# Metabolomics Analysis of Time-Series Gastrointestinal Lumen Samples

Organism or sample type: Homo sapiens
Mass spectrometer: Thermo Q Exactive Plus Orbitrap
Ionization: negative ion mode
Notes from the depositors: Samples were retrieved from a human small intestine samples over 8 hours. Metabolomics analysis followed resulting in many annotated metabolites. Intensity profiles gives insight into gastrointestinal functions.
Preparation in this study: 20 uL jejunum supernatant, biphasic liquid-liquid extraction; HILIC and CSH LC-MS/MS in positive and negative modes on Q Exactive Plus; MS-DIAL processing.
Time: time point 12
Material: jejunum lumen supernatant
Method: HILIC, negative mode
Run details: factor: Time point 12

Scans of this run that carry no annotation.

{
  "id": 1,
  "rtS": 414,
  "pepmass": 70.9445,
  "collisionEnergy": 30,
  "peak_mz": [65.5487,70.9446],
  "intensity": [86,100]
}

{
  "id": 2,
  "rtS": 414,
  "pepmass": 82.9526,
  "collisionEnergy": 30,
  "peak_mz": [50.3260,66.9576,67.0958,82.9525],
  "intensity": [1,9,1,100]
}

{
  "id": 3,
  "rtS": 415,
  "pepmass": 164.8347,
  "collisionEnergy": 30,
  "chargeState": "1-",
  "peak_mz": [75.0072,121.0282,164.8353],
  "intensity": [1,1,100]
}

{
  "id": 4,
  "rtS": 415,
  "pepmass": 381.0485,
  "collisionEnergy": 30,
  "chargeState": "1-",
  "peak_mz": [71.0120,79.9558,113.0232,123.0075,137.0232,138.0306,139.0387,161.0440,181.0491,217.9874,301.0920,381.0482],
  "intensity": [2,48,2,8,2,32,10,3,6,5,5,100]
}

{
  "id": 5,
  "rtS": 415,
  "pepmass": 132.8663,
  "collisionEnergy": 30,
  "peak_mz": [67.8086,112.7296,112.8805,122.4208,132.8663],
  "intensity": [1,1,1,1,100]
}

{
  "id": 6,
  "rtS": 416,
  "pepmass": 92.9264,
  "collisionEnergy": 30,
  "peak_mz": [92.9265],
  "intensity": [100]
}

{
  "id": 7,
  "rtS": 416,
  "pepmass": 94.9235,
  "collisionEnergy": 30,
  "peak_mz": [51.0188,76.9687,94.9236],
  "intensity": [7,11,100]
}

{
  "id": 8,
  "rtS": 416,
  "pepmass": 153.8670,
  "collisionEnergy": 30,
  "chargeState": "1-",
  "peak_mz": [58.9850,104.9223,151.1053,153.8671],
  "intensity": [1,1,1,100]
}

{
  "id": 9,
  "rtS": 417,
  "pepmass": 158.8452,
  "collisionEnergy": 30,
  "peak_mz": [59.8690,65.5095,85.4719,103.8697,111.7096,158.8452],
  "intensity": [2,2,2,2,2,100]
}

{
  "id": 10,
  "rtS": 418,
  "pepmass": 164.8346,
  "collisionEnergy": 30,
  "peak_mz": [75.0070,121.0278,121.9973,148.0466,164.8346],
  "intensity": [1,3,1,3,100]
}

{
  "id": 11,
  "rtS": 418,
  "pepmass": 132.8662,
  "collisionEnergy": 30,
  "peak_mz": [63.6300,79.9196,132.8663],
  "intensity": [1,2,100]
}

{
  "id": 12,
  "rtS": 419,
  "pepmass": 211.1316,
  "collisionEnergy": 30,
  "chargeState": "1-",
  "peak_mz": [73.0138,75.0295,76.0359,109.1343,120.0740,121.0801,149.1086,167.1415,211.1315],
  "intensity": [20,11,18,2,35,31,18,17,100]
}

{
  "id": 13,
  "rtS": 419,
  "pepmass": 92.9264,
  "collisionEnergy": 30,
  "peak_mz": [52.0629,52.8968,53.0504,55.9303,60.9007,60.9096,65.9902,82.9138,82.9928,85.0922,89.0468,92.9264],
  "intensity": [7,10,7,9,8,9,8,9,9,8,9,100]
}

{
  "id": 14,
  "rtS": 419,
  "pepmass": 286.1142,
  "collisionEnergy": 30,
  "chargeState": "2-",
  "peak_mz": [75.0071,83.0888,85.0279,88.3053,96.9585,198.4816,204.2041,286.1135,397.2067,497.2143],
  "intensity": [33,4,28,5,40,23,6,100,46,8]
}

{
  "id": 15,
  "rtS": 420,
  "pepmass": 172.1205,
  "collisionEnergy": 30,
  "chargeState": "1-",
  "peak_mz": [73.0138,128.8762,154.0875,172.1204],
  "intensity": [31,3,100,100]
}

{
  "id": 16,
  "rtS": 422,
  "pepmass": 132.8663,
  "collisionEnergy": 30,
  "peak_mz": [52.0076,60.5856,72.4457,82.8532,91.7387,106.4148,124.7528,132.8662],
  "intensity": [3,2,2,2,2,2,2,100]
}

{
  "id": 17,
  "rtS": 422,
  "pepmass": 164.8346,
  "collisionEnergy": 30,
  "peak_mz": [72.0074,130.1753,148.0468,156.1378,164.8343],
  "intensity": [13,9,100,8,9]
}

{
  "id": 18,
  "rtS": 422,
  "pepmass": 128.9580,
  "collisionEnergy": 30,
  "peak_mz": [54.5584,56.9787],
  "intensity": [100,92]
}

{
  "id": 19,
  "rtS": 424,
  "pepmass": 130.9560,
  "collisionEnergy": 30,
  "peak_mz": [60.5016,64.2775,91.2775,126.9463],
  "intensity": [84,100,100,98]
}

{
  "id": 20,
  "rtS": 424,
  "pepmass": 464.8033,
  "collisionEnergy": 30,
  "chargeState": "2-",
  "peak_mz": [74.0232,92.6660,113.6749,128.9579,196.3683,197.6834,197.7047,304.2110,324.1481,693.9396,864.9111,910.5572],
  "intensity": [8,3,3,100,4,9,12,6,3,4,3,3]
}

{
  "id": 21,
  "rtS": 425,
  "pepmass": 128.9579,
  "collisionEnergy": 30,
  "peak_mz": [54.6499,72.1658,75.3066,77.0137,83.4429,105.7197,120.1997],
  "intensity": [83,65,67,100,90,64,81]
}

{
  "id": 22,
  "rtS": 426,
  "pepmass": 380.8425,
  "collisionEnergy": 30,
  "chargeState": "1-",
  "peak_mz": [80.0272,87.8898,128.9579,130.4428,176.6920,198.4321],
  "intensity": [3,4,100,3,4,17]
}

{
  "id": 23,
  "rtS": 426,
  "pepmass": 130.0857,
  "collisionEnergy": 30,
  "peak_mz": [90.9849,106.1378,130.0858],
  "intensity": [5,6,100]
}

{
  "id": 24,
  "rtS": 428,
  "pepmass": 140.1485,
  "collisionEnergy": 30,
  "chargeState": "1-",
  "peak_mz": [55.9264,56.9852,63.8901,66.0757,80.8724,83.9891,86.0667,96.8903,99.1303,101.9011,108.8709,111.9001,125.9548,127.0799,140.1487],
  "intensity": [6,5,6,6,6,8,7,6,6,7,6,6,7,7,100]
}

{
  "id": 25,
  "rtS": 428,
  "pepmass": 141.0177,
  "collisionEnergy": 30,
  "peak_mz": [69.0330,96.1601,141.0191],
  "intensity": [18,21,100]
}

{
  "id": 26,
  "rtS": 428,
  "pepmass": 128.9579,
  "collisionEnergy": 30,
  "peak_mz": [59.5084,61.4566,67.0549,82.1479,119.9725],
  "intensity": [86,82,100,94,96]
}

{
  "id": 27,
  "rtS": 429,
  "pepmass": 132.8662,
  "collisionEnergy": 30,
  "peak_mz": [50.0038,58.9972,60.0256,73.9512,79.1063,95.9217,132.8663],
  "intensity": [2,3,3,2,2,2,100]
}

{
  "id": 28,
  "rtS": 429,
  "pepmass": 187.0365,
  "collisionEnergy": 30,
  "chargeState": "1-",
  "peak_mz": [52.1464,99.9240,107.5789,115.8248,152.4628],
  "intensity": [66,100,91,76,75]
}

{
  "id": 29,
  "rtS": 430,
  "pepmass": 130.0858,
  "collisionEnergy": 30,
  "peak_mz": [66.2297,102.7141,130.0853],
  "intensity": [12,12,100]
}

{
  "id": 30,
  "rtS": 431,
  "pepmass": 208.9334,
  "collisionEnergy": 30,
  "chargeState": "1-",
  "peak_mz": [55.3144,79.5160,118.4659,154.9451],
  "intensity": [96,80,86,100]
}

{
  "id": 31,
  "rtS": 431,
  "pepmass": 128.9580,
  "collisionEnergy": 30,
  "peak_mz": [68.6934,69.3287,97.2880,105.1001],
  "intensity": [100,91,92,92]
}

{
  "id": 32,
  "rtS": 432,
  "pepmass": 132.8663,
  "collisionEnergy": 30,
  "peak_mz": [72.3952,78.1679,79.2668,132.8662],
  "intensity": [2,2,2,100]
}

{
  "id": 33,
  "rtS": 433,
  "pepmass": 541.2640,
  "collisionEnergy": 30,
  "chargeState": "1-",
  "peak_mz": [71.0122,75.0072,113.0230,197.2203,304.2075,541.2632],
  "intensity": [5,11,11,13,5,100]
}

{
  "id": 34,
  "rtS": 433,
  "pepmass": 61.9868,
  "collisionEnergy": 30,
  "peak_mz": [61.9868],
  "intensity": [100]
}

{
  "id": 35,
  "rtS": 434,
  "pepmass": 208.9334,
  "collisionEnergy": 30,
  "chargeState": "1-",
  "peak_mz": [100.6148,101.8391,122.3206,139.7432,154.9458,193.4066,201.7457],
  "intensity": [61,60,59,61,62,55,100]
}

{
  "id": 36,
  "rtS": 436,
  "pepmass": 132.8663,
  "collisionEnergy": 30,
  "peak_mz": [63.7407,73.7677,80.1401,90.2483,96.7473,100.2341,119.5751,132.8661],
  "intensity": [2,3,2,2,2,2,2,100]
}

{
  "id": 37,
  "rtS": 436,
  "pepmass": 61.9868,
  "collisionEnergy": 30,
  "peak_mz": [61.9868],
  "intensity": [100]
}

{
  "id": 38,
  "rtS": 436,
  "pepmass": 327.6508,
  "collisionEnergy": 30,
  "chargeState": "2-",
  "peak_mz": [62.8400,63.9258,70.4609,71.0125,75.0072,78.1360,85.0280,184.1610,312.1898,318.6374,327.6508,388.3417,462.2686,480.2772,539.0091],
  "intensity": [5,5,4,6,40,4,9,4,4,4,100,5,10,31,5]
}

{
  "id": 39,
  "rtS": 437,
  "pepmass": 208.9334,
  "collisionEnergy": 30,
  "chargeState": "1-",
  "peak_mz": [85.2637,143.1233,144.0725,177.5525,201.7386,201.7567],
  "intensity": [96,97,100,91,99,94]
}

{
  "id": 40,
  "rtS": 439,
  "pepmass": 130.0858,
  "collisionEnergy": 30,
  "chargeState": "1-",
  "peak_mz": [55.9590,100.5375,130.0858],
  "intensity": [15,16,100]
}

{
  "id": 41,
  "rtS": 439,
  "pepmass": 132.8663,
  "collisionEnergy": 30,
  "peak_mz": [55.5933,55.9061,57.5660,58.3459,115.0023,132.8663],
  "intensity": [3,2,2,3,3,100]
}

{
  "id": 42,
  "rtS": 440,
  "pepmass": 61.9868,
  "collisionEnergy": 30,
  "peak_mz": [61.9868],
  "intensity": [100]
}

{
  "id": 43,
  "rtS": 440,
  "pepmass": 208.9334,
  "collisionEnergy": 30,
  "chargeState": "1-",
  "peak_mz": [85.0275,90.2002,112.5230,192.6493,201.7522],
  "intensity": [66,70,56,75,100]
}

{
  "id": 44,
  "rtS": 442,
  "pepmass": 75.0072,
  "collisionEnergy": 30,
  "peak_mz": [51.2738,51.7050,52.2648,52.9999,53.6076,55.0770,58.5171,59.5171,59.6129,61.1137,61.6291,62.3440,62.6521,64.0207,68.9647,72.5242,72.9912,75.0072],
  "intensity": [4,3,3,4,4,3,3,4,4,4,4,4,3,5,4,4,4,100]
}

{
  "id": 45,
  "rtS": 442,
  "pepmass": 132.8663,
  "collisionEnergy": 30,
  "peak_mz": [50.2658,54.1309,64.3018,115.0016,132.8662],
  "intensity": [2,3,2,3,100]
}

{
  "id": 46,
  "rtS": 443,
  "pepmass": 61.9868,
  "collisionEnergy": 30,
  "peak_mz": [61.9868],
  "intensity": [100]
}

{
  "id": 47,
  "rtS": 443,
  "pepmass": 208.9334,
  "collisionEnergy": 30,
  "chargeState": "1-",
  "peak_mz": [50.5220,50.6948,57.7460,61.5531,74.4431,74.8496,79.6883,84.4811,86.8328,90.7086,95.8742,147.5324,149.1693,154.9740,158.2515,202.5726],
  "intensity": [59,59,58,70,60,64,69,61,61,66,75,68,69,69,71,100]
}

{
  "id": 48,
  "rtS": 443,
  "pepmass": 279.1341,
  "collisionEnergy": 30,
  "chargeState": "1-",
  "peak_mz": [107.0486,116.0701,127.0859,134.0598,168.9795,173.0920,218.1178,232.9231,235.1447,279.1340],
  "intensity": [14,27,12,2,1,11,5,3,2,100]
}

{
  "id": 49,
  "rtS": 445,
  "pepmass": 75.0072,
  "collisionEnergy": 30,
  "peak_mz": [58.5220,60.0378,64.7739,72.9918,75.0072],
  "intensity": [5,4,4,7,100]
}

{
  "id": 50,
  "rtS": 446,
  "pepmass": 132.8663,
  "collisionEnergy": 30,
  "peak_mz": [82.0052,82.9603,132.8662],
  "intensity": [2,2,100]
}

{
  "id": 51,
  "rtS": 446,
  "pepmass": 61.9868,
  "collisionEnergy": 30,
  "peak_mz": [61.9868],
  "intensity": [100]
}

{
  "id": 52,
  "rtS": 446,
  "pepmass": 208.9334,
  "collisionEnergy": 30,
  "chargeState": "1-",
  "peak_mz": [61.0604,61.7007,89.0762,98.3829,145.0873,180.6982,201.7425],
  "intensity": [65,61,73,63,64,61,100]
}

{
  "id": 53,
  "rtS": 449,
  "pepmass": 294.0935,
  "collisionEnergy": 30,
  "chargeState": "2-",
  "peak_mz": [51.1104,56.6297,71.0123,75.0071,84.0415,85.0282,95.0120,96.1969,99.0076,113.0229,133.6076,141.0731,204.9232,206.0782,219.5177,223.3413,413.1620,414.1696],
  "intensity": [4,4,5,4,4,22,6,4,6,40,4,4,4,16,4,4,100,7]
}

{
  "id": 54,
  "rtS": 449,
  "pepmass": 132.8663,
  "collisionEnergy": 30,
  "peak_mz": [122.8037,132.8661],
  "intensity": [2,100]
}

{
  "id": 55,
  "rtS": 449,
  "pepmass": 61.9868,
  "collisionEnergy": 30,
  "peak_mz": [61.9868],
  "intensity": [100]
}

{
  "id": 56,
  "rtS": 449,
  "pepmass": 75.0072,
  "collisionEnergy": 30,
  "peak_mz": [71.1601,75.0072],
  "intensity": [5,100]
}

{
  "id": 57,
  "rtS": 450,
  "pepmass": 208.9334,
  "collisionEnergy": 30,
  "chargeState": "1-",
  "peak_mz": [66.0762,154.9455,172.9561],
  "intensity": [73,82,100]
}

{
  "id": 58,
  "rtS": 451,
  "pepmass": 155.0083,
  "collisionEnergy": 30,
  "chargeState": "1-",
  "peak_mz": [111.0184],
  "intensity": [100]
}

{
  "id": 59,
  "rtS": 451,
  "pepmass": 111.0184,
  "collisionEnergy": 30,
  "peak_mz": [53.8795,67.0288,85.3549,103.1918,111.0185],
  "intensity": [6,7,4,6,100]
}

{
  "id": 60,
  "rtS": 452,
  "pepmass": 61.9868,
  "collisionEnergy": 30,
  "peak_mz": [61.9868],
  "intensity": [100]
}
